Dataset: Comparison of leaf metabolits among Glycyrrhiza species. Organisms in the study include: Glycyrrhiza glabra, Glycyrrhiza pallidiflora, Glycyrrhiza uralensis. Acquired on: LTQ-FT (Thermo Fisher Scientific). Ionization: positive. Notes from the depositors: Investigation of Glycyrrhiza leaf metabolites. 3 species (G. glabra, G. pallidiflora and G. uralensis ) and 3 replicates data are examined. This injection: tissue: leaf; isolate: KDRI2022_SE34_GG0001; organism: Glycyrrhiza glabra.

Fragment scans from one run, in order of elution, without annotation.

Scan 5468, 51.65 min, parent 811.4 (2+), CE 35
[665.8,5]
[666.5,11]
[680.1,49]
[681.0,12]
[722.8,13]
[736.7,100]
[737.5,19]
[788.3,18]
[789.0,5]
[793.7,8]
[801.7,5]
[1065.5,6]
[1066.5,5]
[1164.5,12]
[1165.5,15]
[1166.5,5]
[1221.7,6]
[1222.6,6]

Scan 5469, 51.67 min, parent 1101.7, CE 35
[339.2,6]
[485.3,17]
[486.3,8]
[504.3,5]
[607.3,8]
[647.4,24]
[665.3,100]
[891.3,7]
[892.3,5]
[970.4,5]
[1043.5,18]
[1083.7,28]

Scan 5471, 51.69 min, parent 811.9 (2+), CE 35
[666.1,10]
[666.8,12]
[680.2,50]
[681.0,47]
[722.9,14]
[723.7,12]
[736.8,89]
[737.5,100]
[788.7,28]
[794.1,13]
[802.2,10]
[1066.5,9]
[1067.5,6]
[1164.5,10]
[1165.7,22]
[1166.6,14]
[1222.6,9]
[1223.6,7]

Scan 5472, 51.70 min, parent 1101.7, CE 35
[339.1,5]
[485.3,18]
[486.3,9]
[504.3,4]
[607.4,10]
[647.3,28]
[665.3,100]
[891.4,8]
[892.3,7]
[970.5,4]
[988.5,4]
[1043.5,18]
[1083.6,31]

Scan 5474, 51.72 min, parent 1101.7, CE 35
[339.2,5]
[485.3,17]
[486.2,8]
[504.4,5]
[607.3,9]
[647.3,29]
[665.3,100]
[891.3,7]
[892.4,5]
[970.4,5]
[988.5,4]
[1043.4,18]
[1083.6,31]

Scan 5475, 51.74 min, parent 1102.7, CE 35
[339.2,8]
[485.3,25]
[486.3,17]
[504.2,4]
[607.2,10]
[608.3,5]
[647.3,32]
[648.4,13]
[665.3,100]
[666.4,41]
[891.4,5]
[892.4,12]
[970.4,4]
[971.5,5]
[1043.4,13]
[1044.4,10]
[1083.6,21]
[1084.6,25]

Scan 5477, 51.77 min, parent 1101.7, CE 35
[339.2,5]
[485.3,19]
[486.3,6]
[504.4,4]
[607.3,10]
[647.3,27]
[665.3,100]
[745.4,4]
[891.4,7]
[892.4,7]
[1043.5,17]
[1083.6,31]

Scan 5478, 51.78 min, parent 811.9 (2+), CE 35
[666.3,13]
[667.0,6]
[680.3,51]
[681.1,19]
[723.0,18]
[728.6,5]
[736.9,100]
[737.6,37]
[788.4,14]
[789.1,11]
[793.7,10]
[794.5,5]
[802.2,8]
[1066.5,8]
[1164.5,8]
[1165.6,18]
[1166.6,8]
[1222.6,7]

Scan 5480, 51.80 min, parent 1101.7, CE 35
[339.2,6]
[485.3,19]
[486.3,7]
[504.2,5]
[607.3,10]
[647.3,29]
[665.3,100]
[891.3,7]
[892.3,7]
[970.5,5]
[1043.4,20]
[1083.6,26]

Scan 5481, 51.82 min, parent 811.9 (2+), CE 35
[666.3,13]
[667.0,7]
[680.3,50]
[681.0,27]
[723.0,19]
[728.1,6]
[736.8,100]
[737.5,54]
[788.6,25]
[793.5,5]
[794.1,8]
[802.2,11]
[1065.5,4]
[1066.6,9]
[1164.5,9]
[1165.6,19]
[1166.6,8]
[1222.6,9]

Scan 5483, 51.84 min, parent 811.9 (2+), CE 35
[666.3,13]
[666.9,5]
[680.3,49]
[680.9,18]
[681.5,5]
[723.1,17]
[728.1,5]
[736.9,100]
[737.6,39]
[788.4,16]
[789.1,12]
[793.8,10]
[802.5,7]
[1066.5,8]
[1164.6,8]
[1165.6,19]
[1166.6,8]
[1222.6,8]

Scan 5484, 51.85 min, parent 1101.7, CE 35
[339.2,6]
[485.3,20]
[486.3,8]
[504.3,6]
[607.3,10]
[647.3,27]
[665.4,100]
[891.4,6]
[892.5,6]
[970.6,7]
[988.4,5]
[1043.4,17]
[1083.6,30]

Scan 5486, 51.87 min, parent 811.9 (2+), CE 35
[666.2,12]
[667.0,12]
[680.3,58]
[681.1,37]
[722.8,12]
[723.5,10]
[728.1,6]
[736.8,100]
[737.5,74]
[788.7,29]
[793.7,12]
[802.2,11]
[1066.5,8]
[1164.6,9]
[1165.6,23]
[1166.6,14]
[1222.6,8]
[1223.6,7]

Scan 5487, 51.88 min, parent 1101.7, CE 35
[339.2,6]
[485.3,18]
[486.3,8]
[504.4,5]
[607.4,10]
[647.3,29]
[665.3,100]
[891.4,8]
[892.4,7]
[970.4,5]
[1043.5,18]
[1083.6,31]

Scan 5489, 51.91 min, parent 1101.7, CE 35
[339.2,5]
[485.3,17]
[486.2,8]
[504.3,5]
[607.2,10]
[632.3,5]
[647.3,31]
[665.3,100]
[891.4,6]
[892.4,6]
[970.6,6]
[988.5,4]
[1043.4,18]
[1083.6,29]

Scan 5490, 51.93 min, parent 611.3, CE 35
[195.1,14]
[196.2,9]
[236.1,6]
[366.3,12]
[367.2,8]
[369.2,9]
[397.2,34]
[398.3,79]
[399.3,56]
[436.3,9]
[437.3,12]
[438.3,9]
[448.2,37]
[449.2,100]
[450.2,77]
[578.3,17]
[579.3,31]
[593.4,7]

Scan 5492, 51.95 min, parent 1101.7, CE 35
[339.2,7]
[391.3,4]
[485.3,18]
[486.3,9]
[514.3,4]
[607.2,9]
[647.3,28]
[665.4,100]
[891.4,7]
[892.4,6]
[988.4,4]
[1043.4,20]
[1083.6,29]

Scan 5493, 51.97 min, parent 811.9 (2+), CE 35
[666.3,14]
[667.0,7]
[680.3,50]
[681.0,26]
[722.8,13]
[723.5,8]
[728.2,6]
[736.8,100]
[737.5,52]
[788.6,27]
[793.7,11]
[794.6,5]
[802.2,8]
[1066.5,8]
[1164.5,9]
[1165.5,20]
[1166.6,8]
[1222.6,9]

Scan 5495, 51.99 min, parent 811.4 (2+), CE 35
[666.1,14]
[680.1,51]
[681.1,9]
[722.7,12]
[736.7,100]
[737.5,15]
[788.2,18]
[793.2,7]
[794.1,5]
[801.7,5]
[1065.5,6]
[1066.5,5]
[1164.6,15]
[1165.6,11]
[1221.6,6]
[1222.5,5]

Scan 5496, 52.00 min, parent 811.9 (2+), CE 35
[666.3,14]
[667.1,6]
[680.3,49]
[681.0,24]
[722.9,14]
[723.7,6]
[736.8,100]
[737.5,47]
[788.6,25]
[793.7,11]
[802.5,6]
[995.5,5]
[1065.5,5]
[1066.5,7]
[1164.5,8]
[1165.6,20]
[1166.6,8]
[1222.6,9]

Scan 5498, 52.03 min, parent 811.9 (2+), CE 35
[666.3,9]
[667.0,5]
[680.5,50]
[681.5,5]
[722.8,8]
[723.5,6]
[728.1,5]
[737.0,100]
[738.0,8]
[788.3,10]
[789.1,10]
[793.7,7]
[802.2,7]
[1066.5,5]
[1164.6,6]
[1165.5,14]
[1166.5,7]
[1222.6,5]

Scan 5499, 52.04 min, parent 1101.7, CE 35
[339.3,6]
[485.3,18]
[486.3,7]
[504.2,4]
[607.3,9]
[647.3,29]
[665.3,100]
[891.4,7]
[892.3,6]
[970.5,6]
[988.5,4]
[1043.4,16]
[1083.6,28]

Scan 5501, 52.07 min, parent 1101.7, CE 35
[339.1,6]
[485.3,19]
[486.3,7]
[504.4,5]
[607.3,12]
[632.4,4]
[647.3,26]
[665.3,100]
[891.5,6]
[892.5,6]
[970.5,5]
[1043.5,14]
[1083.6,33]

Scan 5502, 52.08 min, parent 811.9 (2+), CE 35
[666.3,14]
[667.0,8]
[680.3,56]
[681.0,30]
[722.9,13]
[723.6,8]
[728.2,6]
[736.8,100]
[737.5,59]
[788.6,25]
[793.3,5]
[794.1,12]
[802.5,7]
[1066.5,8]
[1164.5,9]
[1165.6,21]
[1166.5,10]
[1222.6,9]

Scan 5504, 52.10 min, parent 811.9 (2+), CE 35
[666.2,13]
[666.9,11]
[680.3,51]
[681.1,34]
[723.1,22]
[736.8,100]
[737.5,69]
[788.7,28]
[789.5,5]
[793.8,12]
[794.5,7]
[802.5,8]
[1066.5,8]
[1164.6,8]
[1165.6,20]
[1166.6,14]
[1222.5,10]
[1223.5,6]

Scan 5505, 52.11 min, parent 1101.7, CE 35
[339.3,5]
[485.3,15]
[486.2,7]
[607.3,13]
[647.4,28]
[665.3,100]
[891.5,6]
[892.4,4]
[970.6,4]
[988.5,5]
[1043.5,14]
[1083.7,26]

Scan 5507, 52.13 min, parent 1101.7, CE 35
[339.3,5]
[485.3,17]
[486.2,9]
[607.3,11]
[647.4,29]
[665.3,100]
[891.4,7]
[892.4,6]
[970.4,5]
[988.4,4]
[1043.4,17]
[1083.6,30]

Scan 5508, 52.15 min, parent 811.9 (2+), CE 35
[666.3,13]
[667.0,8]
[680.3,52]
[681.0,28]
[722.8,12]
[723.6,9]
[728.2,6]
[736.8,100]
[737.5,70]
[788.6,31]
[793.7,12]
[802.2,10]
[1065.5,6]
[1066.5,8]
[1164.5,9]
[1165.5,21]
[1166.6,11]
[1222.7,7]

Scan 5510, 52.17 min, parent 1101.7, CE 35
[339.2,5]
[485.3,17]
[486.3,7]
[607.4,11]
[647.3,27]
[665.3,100]
[891.4,7]
[892.5,5]
[970.6,5]
[988.4,4]
[1043.4,16]
[1083.6,29]

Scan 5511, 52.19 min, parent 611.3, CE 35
[195.1,13]
[196.1,7]
[236.1,5]
[365.2,6]
[366.2,11]
[367.3,7]
[369.2,9]
[397.3,37]
[398.3,78]
[399.3,33]
[436.2,6]
[437.2,13]
[438.3,6]
[448.2,40]
[449.2,100]
[450.2,45]
[578.2,21]
[579.3,15]

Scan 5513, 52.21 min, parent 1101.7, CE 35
[339.1,5]
[485.3,19]
[486.2,8]
[504.3,4]
[607.3,11]
[647.3,29]
[665.3,100]
[891.4,6]
[892.4,6]
[970.5,4]
[988.4,5]
[1043.4,17]
[1083.6,28]

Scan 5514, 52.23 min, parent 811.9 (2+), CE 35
[666.5,17]
[680.5,61]
[681.4,7]
[722.9,13]
[723.6,7]
[728.5,5]
[736.9,100]
[737.6,41]
[788.6,23]
[793.7,9]
[794.5,5]
[802.2,9]
[1065.5,5]
[1066.5,7]
[1164.5,8]
[1165.6,19]
[1166.6,8]
[1222.6,7]

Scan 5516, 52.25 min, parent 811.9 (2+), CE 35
[666.3,13]
[667.1,7]
[680.3,51]
[681.0,23]
[722.9,14]
[723.6,7]
[728.2,6]
[736.8,100]
[737.5,51]
[788.6,26]
[793.7,10]
[802.3,10]
[1065.5,5]
[1066.5,8]
[1164.5,8]
[1165.6,20]
[1166.5,8]
[1222.6,9]

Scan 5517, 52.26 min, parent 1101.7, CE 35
[339.3,5]
[485.3,17]
[486.2,8]
[504.4,4]
[607.3,10]
[647.3,27]
[665.3,100]
[891.3,6]
[892.3,6]
[970.5,6]
[988.5,4]
[1043.4,17]
[1083.5,31]

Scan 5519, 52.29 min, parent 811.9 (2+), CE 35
[666.2,8]
[667.0,11]
[680.2,26]
[680.8,34]
[681.4,9]
[723.2,18]
[736.8,39]
[737.5,100]
[788.8,20]
[789.5,5]
[794.2,11]
[802.4,6]
[995.5,5]
[1066.5,8]
[1164.5,5]
[1165.6,14]
[1166.6,13]
[1223.6,8]

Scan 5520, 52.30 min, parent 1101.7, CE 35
[339.2,6]
[485.3,18]
[486.2,7]
[504.3,4]
[607.4,9]
[647.3,29]
[665.3,100]
[891.4,7]
[892.4,6]
[970.4,6]
[988.5,4]
[1043.5,19]
[1083.6,29]

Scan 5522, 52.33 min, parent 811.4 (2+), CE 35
[666.0,8]
[666.6,8]
[680.2,54]
[681.1,12]
[722.4,4]
[723.1,12]
[727.8,5]
[736.7,100]
[737.5,22]
[788.3,15]
[789.0,8]
[793.6,8]
[801.9,6]
[1065.5,5]
[1066.5,5]
[1164.5,11]
[1165.6,15]
[1222.6,6]

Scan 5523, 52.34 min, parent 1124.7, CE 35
[994.7,8]
[995.7,7]
[1065.7,100]
[1066.6,87]
[1105.7,23]
[1106.7,23]

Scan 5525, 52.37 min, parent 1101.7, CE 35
[339.3,5]
[485.3,18]
[486.3,8]
[504.3,4]
[607.2,10]
[647.3,29]
[665.3,100]
[891.3,7]
[892.4,6]
[988.5,5]
[1043.4,17]
[1083.7,28]

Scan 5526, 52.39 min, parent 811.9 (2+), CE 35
[666.6,10]
[680.4,38]
[681.1,17]
[723.1,14]
[737.0,100]
[738.0,8]
[788.4,10]
[789.1,11]
[793.7,6]
[802.2,6]
[1066.5,6]
[1164.5,6]
[1165.6,14]
[1166.6,7]
[1222.6,6]

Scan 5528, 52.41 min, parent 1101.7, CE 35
[339.3,6]
[485.3,18]
[486.2,6]
[504.3,4]
[607.3,11]
[647.3,29]
[665.3,100]
[891.4,5]
[892.4,6]
[970.6,4]
[988.4,4]
[1043.4,19]
[1083.6,25]

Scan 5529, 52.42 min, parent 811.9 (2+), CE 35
[666.3,16]
[667.1,6]
[679.9,11]
[680.6,56]
[681.5,5]
[722.9,14]
[723.6,7]
[728.1,6]
[736.8,100]
[737.5,50]
[788.6,26]
[794.1,10]
[802.6,8]
[1066.6,7]
[1164.6,8]
[1165.5,19]
[1166.5,8]
[1222.6,9]

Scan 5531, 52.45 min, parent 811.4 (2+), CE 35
[666.1,13]
[680.1,49]
[681.0,11]
[722.7,14]
[728.2,5]
[736.7,100]
[737.5,20]
[788.2,20]
[789.0,4]
[793.6,9]
[801.8,5]
[994.5,4]
[1065.5,7]
[1066.5,5]
[1164.5,15]
[1165.5,13]
[1221.6,6]
[1222.6,5]

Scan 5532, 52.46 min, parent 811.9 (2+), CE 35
[666.3,14]
[667.1,5]
[680.3,46]
[681.0,20]
[723.2,15]
[728.1,6]
[736.9,100]
[737.6,41]
[788.6,24]
[794.1,9]
[802.2,10]
[1065.5,4]
[1066.5,7]
[1164.6,8]
[1165.6,20]
[1166.6,7]
[1222.6,8]
[1223.6,4]

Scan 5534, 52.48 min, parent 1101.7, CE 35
[339.2,4]
[485.3,16]
[486.3,7]
[504.3,4]
[607.3,9]
[632.3,5]
[647.4,30]
[665.3,100]
[891.4,6]
[892.3,6]
[970.5,5]
[988.4,5]
[1043.5,15]
[1083.6,27]

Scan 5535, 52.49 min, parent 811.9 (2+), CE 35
[666.1,13]
[667.0,12]
[680.3,53]
[681.1,39]
[722.9,12]
[723.5,13]
[736.8,89]
[737.5,100]
[788.4,12]
[789.1,20]
[793.7,12]
[794.5,7]
[802.3,11]
[1066.5,9]
[1164.6,9]
[1165.6,20]
[1166.5,14]
[1222.6,9]

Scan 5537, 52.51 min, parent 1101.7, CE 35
[339.1,5]
[485.3,18]
[486.3,8]
[607.3,10]
[647.2,25]
[665.3,100]
[891.4,7]
[892.3,6]
[970.5,4]
[988.6,4]
[1043.4,19]
[1083.6,29]

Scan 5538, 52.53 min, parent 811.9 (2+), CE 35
[666.4,9]
[667.1,6]
[680.3,50]
[681.1,17]
[722.9,11]
[723.6,6]
[736.9,100]
[737.6,38]
[788.4,16]
[789.1,10]
[793.7,10]
[794.6,4]
[802.3,8]
[1066.5,7]
[1164.5,8]
[1165.6,18]
[1166.6,7]
[1222.6,8]

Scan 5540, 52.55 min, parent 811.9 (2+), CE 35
[666.3,14]
[667.1,8]
[680.3,55]
[681.0,30]
[723.1,19]
[728.2,6]
[736.8,100]
[737.5,63]
[788.4,16]
[789.0,17]
[793.8,11]
[794.6,5]
[802.2,9]
[1066.5,9]
[1164.6,9]
[1165.6,21]
[1166.6,9]
[1222.6,8]

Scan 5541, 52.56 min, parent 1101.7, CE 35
[339.1,7]
[485.4,17]
[486.2,6]
[504.3,4]
[607.4,11]
[647.3,35]
[665.4,100]
[891.3,5]
[892.4,5]
[970.4,8]
[1043.5,23]
[1083.6,38]

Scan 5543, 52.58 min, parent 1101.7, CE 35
[339.2,6]
[391.2,5]
[485.2,19]
[486.3,8]
[607.3,9]
[647.3,31]
[665.3,100]
[891.4,8]
[892.4,7]
[970.5,7]
[988.6,4]
[1043.4,19]
[1083.6,30]

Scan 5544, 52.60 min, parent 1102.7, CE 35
[339.2,5]
[485.3,20]
[486.3,14]
[504.3,4]
[607.3,10]
[632.3,4]
[647.3,26]
[648.3,12]
[665.3,100]
[666.3,31]
[891.5,7]
[892.4,10]
[1043.4,14]
[1044.5,8]
[1083.6,21]
[1084.6,22]

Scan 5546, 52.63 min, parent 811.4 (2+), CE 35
[666.2,12]
[680.2,50]
[681.1,10]
[723.0,12]
[736.8,100]
[737.5,20]
[788.3,16]
[789.1,7]
[793.3,5]
[794.1,7]
[801.8,4]
[1065.5,5]
[1066.5,5]
[1164.5,12]
[1165.6,14]
[1221.6,4]
[1222.6,6]

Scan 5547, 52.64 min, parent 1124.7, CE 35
[994.6,7]
[995.7,7]
[1038.7,4]
[1065.7,88]
[1066.7,100]
[1105.7,20]
[1106.7,26]

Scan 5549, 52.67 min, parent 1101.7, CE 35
[339.2,5]
[485.3,17]
[486.3,7]
[504.3,6]
[607.4,9]
[647.4,27]
[665.3,100]
[891.4,5]
[892.3,7]
[970.5,5]
[1043.5,17]
[1083.6,30]

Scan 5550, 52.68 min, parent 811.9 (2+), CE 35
[666.2,13]
[667.0,13]
[680.3,49]
[681.0,50]
[723.1,24]
[728.6,9]
[736.8,100]
[737.5,90]
[788.7,30]
[793.8,14]
[794.6,6]
[802.3,9]
[1066.5,8]
[1164.5,8]
[1165.6,22]
[1166.6,15]
[1222.6,8]
[1223.6,7]

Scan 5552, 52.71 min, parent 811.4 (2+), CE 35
[666.2,12]
[680.2,52]
[680.9,8]
[722.7,12]
[736.7,100]
[737.5,21]
[787.8,7]
[788.5,15]
[793.2,6]
[794.1,5]
[801.7,5]
[1065.5,7]
[1066.5,5]
[1164.6,15]
[1165.6,12]
[1221.5,6]
[1222.6,6]

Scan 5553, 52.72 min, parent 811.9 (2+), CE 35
[666.3,13]
[667.1,5]
[680.3,49]
[681.1,16]
[723.1,17]
[728.6,4]
[736.9,100]
[737.6,31]
[788.4,15]
[789.0,10]
[793.7,11]
[802.2,8]
[1066.5,7]
[1164.5,8]
[1165.6,18]
[1166.5,7]
[1222.6,8]

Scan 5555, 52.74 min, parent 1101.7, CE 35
[339.3,5]
[485.3,16]
[486.3,8]
[607.3,9]
[647.3,30]
[665.4,100]
[891.5,6]
[892.4,6]
[970.4,6]
[988.5,5]
[1043.4,17]
[1083.6,28]

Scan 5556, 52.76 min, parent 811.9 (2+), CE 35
[666.6,13]
[680.3,51]
[681.2,17]
[722.9,12]
[723.6,6]
[728.6,5]
[736.9,100]
[737.6,38]
[788.6,25]
[794.1,9]
[802.5,6]
[1065.5,4]
[1066.5,8]
[1164.6,8]
[1165.5,18]
[1166.5,7]
[1222.6,8]
